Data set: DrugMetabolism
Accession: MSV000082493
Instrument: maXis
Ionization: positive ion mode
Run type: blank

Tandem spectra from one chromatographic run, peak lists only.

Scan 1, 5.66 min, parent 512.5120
158.963=470  187.993=515  210.081=485  225.076=485  226.120=652  256.263=1000  283.258=894  332.964=530  481.820=667  509.314=515

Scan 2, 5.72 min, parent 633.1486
178.983=115  283.240=107  284.814=155  301.204=102  303.240=142  322.218=99  357.077=144  373.091=112  447.107=102  633.150=1000

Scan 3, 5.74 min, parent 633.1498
223.064=51  299.069=24  355.069=57  356.076=33  357.063=59  371.095=25  372.103=52  373.094=46  374.094=24  633.150=1000

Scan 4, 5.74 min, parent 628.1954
223.063=319  297.083=342  299.060=336  355.067=1000  356.068=424  357.063=452  359.025=198  371.098=802  372.101=384  446.124=271

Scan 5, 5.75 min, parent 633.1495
223.067=53  299.066=27  355.068=23  356.072=33  357.069=46  358.067=41  371.095=43  373.098=29  447.113=21  633.149=1000

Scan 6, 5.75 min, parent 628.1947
223.060=749  225.057=347  297.085=283  299.059=332  355.069=820  356.069=354  371.099=1000  372.104=428  373.097=710  429.086=307

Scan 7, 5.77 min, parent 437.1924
114.065=99  180.003=82  185.842=94  278.800=71  283.111=92  303.109=74  310.796=74  395.160=92  409.427=79  437.197=1000

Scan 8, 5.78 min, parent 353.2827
111.059=77  113.078=83  117.072=101  131.090=85  272.784=62  313.290=238  331.303=474  332.303=83  349.310=117  353.279=1000

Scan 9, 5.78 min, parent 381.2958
138.050=87  199.009=87  211.091=82  244.995=82  329.324=84  338.348=91  357.223=89  361.234=82  379.323=99  381.297=1000

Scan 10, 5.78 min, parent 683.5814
148.085=22  325.140=29  353.283=1000  354.285=208  355.280=96  356.283=24  429.166=23  451.160=22  453.207=22  481.197=21

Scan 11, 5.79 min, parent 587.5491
106.048=33  286.131=35  287.142=34  299.095=48  299.139=792  300.142=127  427.173=42  584.258=46  585.273=86  587.545=1000

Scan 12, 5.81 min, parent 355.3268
99.062=131  127.091=136  129.074=134  132.090=105  295.279=151  295.715=81  313.291=319  314.295=77  331.302=1000  332.303=236

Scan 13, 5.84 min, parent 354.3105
79.020=150  97.102=142  101.042=107  131.089=257  142.117=112  296.286=136  313.291=751  314.305=155  331.302=1000  332.299=166

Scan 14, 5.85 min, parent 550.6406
90.975=442  238.114=468  268.770=403  298.346=611  323.156=416  392.322=390  485.487=519  495.208=442  519.350=1000  547.446=455

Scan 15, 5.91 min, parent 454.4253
158.967=123  166.119=298  184.132=777  268.308=288  270.316=275  289.965=139  302.806=129  436.417=1000  437.430=343  454.431=586

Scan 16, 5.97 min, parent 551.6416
160.007=107  213.985=129  234.872=150  282.899=154  298.338=246  379.171=118  384.737=132  432.680=114  548.277=118  551.634=1000

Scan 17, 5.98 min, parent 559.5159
82.943=87  184.888=77  190.904=87  198.865=136  286.988=94  312.757=80  320.867=104  385.777=114  556.547=82  559.522=1000

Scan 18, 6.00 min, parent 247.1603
80.949=91  83.059=47  107.963=33  112.971=57  124.085=1000  125.093=112  129.938=52  148.089=38  165.119=69  182.977=57

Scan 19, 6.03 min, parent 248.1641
80.948=162  107.967=51  124.049=69  124.085=1000  125.084=88  183.973=54  189.108=51  206.137=32  234.855=50

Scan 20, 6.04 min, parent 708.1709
275.118=56  323.978=61  429.887=67  448.121=63  560.518=57  665.011=52  669.758=50  704.549=59  705.377=61  708.174=1000

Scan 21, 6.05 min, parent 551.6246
80.947=274  184.873=109  280.261=106  281.291=143  282.286=154  297.292=98  300.234=106  321.108=109  477.891=104  551.631=1000

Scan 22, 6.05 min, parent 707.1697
223.059=12  355.068=32  357.068=34  359.034=17  371.102=31  373.103=36  374.106=24  429.089=16  705.486=17  707.169=1000

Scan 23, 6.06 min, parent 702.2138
167.055=211  223.060=333  299.063=241  341.016=267  355.071=864  356.066=354  371.101=1000  372.100=396  429.081=244  445.122=407

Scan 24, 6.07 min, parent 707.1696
223.063=27  285.009=19  299.081=15  355.071=15  356.069=21  359.026=15  372.105=19  373.095=38  430.090=15  707.169=1000

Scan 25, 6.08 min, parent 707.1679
158.981=38  219.925=35  356.071=32  357.068=50  372.091=41  373.091=42  430.686=32  483.944=34  703.482=32  707.169=1000

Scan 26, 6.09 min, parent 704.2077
224.067=648  299.063=817  319.006=634  326.134=774  341.012=620  355.065=648  357.060=718  373.097=789  430.082=676  446.119=1000

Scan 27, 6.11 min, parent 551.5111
107.969=352  137.051=381  274.879=352  278.799=324  282.281=847  298.343=504  299.299=314  384.734=352  535.528=324  551.511=1000

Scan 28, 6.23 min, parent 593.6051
184.885=99  309.324=128  310.310=1000  311.298=111  325.848=153  327.340=128  328.945=122  350.193=108  368.920=105  593.598=270

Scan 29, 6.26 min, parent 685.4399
80.947=100  107.966=103  216.926=108  269.871=103  352.959=95  400.728=98  431.856=98  540.900=120  635.753=112  685.446=1000

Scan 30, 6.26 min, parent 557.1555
80.949=771  107.964=667  138.903=667  190.901=917  267.845=1000  302.272=646  314.953=646  441.291=646  465.352=708  515.316=667

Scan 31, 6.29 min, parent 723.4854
495.268=84  551.324=65  607.387=102  608.397=143  663.461=216  664.453=114  685.440=1000  686.432=307  687.436=88  687.473=78

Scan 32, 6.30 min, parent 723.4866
402.730=51  495.276=74  496.263=52  551.328=90  607.395=83  663.458=183  664.458=158  685.436=1000  686.440=338  687.431=46

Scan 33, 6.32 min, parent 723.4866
495.259=75  496.257=53  551.328=102  607.397=126  608.398=83  663.457=269  664.449=105  685.436=1000  686.441=279  687.448=69

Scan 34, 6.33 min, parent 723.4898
80.949=40  495.266=66  551.327=70  552.328=50  607.394=75  663.455=281  664.456=81  685.434=1000  686.446=247  687.438=67

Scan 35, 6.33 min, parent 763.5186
101.071=1000  414.181=129  429.817=108  444.279=102  480.440=120  575.105=99  584.783=102  629.471=90  650.168=102  702.975=108

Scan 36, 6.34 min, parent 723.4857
495.263=66  551.326=62  552.336=55  607.390=143  608.400=56  663.454=334  664.454=137  685.438=1000  686.439=426  687.441=64

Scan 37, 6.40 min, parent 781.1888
281.046=44  299.059=42  355.067=68  356.067=46  357.070=42  371.098=97  372.111=51  447.115=53  520.138=48  781.187=1000

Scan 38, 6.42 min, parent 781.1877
223.064=54  285.004=40  297.085=64  355.071=51  356.070=35  371.100=70  372.103=74  373.102=70  445.118=40  781.189=1000

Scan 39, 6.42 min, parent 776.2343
223.062=484  297.075=247  341.016=280  355.070=833  356.066=392  371.100=1000  373.098=317  429.089=425  431.086=263  445.117=335

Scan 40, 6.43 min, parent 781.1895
254.824=40  299.080=72  355.069=65  357.070=56  358.075=42  371.117=96  372.096=53  447.122=40  607.406=41  781.188=1000

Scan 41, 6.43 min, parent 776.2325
223.059=327  281.052=193  297.082=219  299.060=383  355.067=965  356.070=219  371.100=1000  372.094=196  430.082=287  445.124=330

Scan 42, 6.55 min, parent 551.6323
107.965=84  149.015=73  206.892=68  249.912=68  281.850=84  282.280=110  283.288=75  377.780=77  523.072=80  551.628=1000

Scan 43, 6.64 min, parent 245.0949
116.970=94  124.085=1000  133.973=72  135.977=62  165.112=104  181.974=79  189.110=225  200.975=49  206.142=86  211.877=84

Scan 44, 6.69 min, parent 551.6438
80.945=714  82.943=327  107.963=347  200.952=449  264.946=327  264.993=378  268.810=378  270.012=316  298.350=1000  466.769=327

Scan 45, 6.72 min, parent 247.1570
80.947=93  124.086=1000  125.085=118  129.939=94  181.980=32  188.102=42  206.142=67  219.880=59  235.894=34  245.107=37

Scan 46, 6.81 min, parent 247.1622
94.960=59  124.086=1000  125.089=62  148.089=45  165.114=136  189.111=123  206.135=168  210.962=91

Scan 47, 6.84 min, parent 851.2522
223.061=402  259.753=180  281.051=241  299.056=218  355.070=846  356.073=421  359.036=271  371.098=1000  429.080=195  503.125=184

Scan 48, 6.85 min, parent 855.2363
136.049=557  167.062=639  281.835=721  306.816=1000  308.824=672  338.829=557  356.073=705  362.959=672  371.098=803  397.831=786

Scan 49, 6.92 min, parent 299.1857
80.948=1000  121.950=207  158.027=198  202.897=225  240.231=306  253.176=180

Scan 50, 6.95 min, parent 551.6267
80.948=183  129.984=113  140.070=113  184.898=116  284.808=128  318.885=146  343.776=119  503.845=110  518.339=110  551.631=1000

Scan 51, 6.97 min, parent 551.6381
80.949=92  82.943=94  190.896=89  214.886=82  216.922=89  298.345=82  299.358=89  323.137=89  427.002=87  551.637=1000

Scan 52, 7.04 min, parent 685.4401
139.087=86  208.885=82  271.097=77  381.300=84  405.024=77  413.072=100  469.133=75  642.545=80  683.423=80  685.442=1000

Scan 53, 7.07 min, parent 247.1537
80.946=140  124.086=1000  125.088=96  126.099=127  129.989=130  131.936=86  189.111=127  204.984=98  206.107=65  206.144=106

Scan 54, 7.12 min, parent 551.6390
132.981=264  207.026=125  212.236=132  217.085=125  255.975=114  287.006=136  289.906=139  327.830=114  358.942=128  551.635=1000

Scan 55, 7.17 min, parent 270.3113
186.219=161  191.996=45  221.869=81  252.202=88  254.244=59  260.935=66  270.315=1000

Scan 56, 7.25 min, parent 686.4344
133.983=574  151.049=574  191.861=815  226.951=1000  239.095=611  333.804=852  372.805=833  386.876=630  400.190=759  562.007=704

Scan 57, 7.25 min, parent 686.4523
132.985=469  216.916=469  256.815=1000  284.910=530  432.926=456  519.268=494  530.684=481  569.395=543  651.058=679  683.424=469

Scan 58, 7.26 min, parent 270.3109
140.897=481  186.217=537  230.108=1000  230.866=315  254.138=685

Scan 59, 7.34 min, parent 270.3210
83.021=971  139.998=823  212.057=559  228.005=1000  254.245=971

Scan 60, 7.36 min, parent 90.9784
78.999=262  79.994=79  83.996=440  86.941=56  88.003=1000  89.000=219
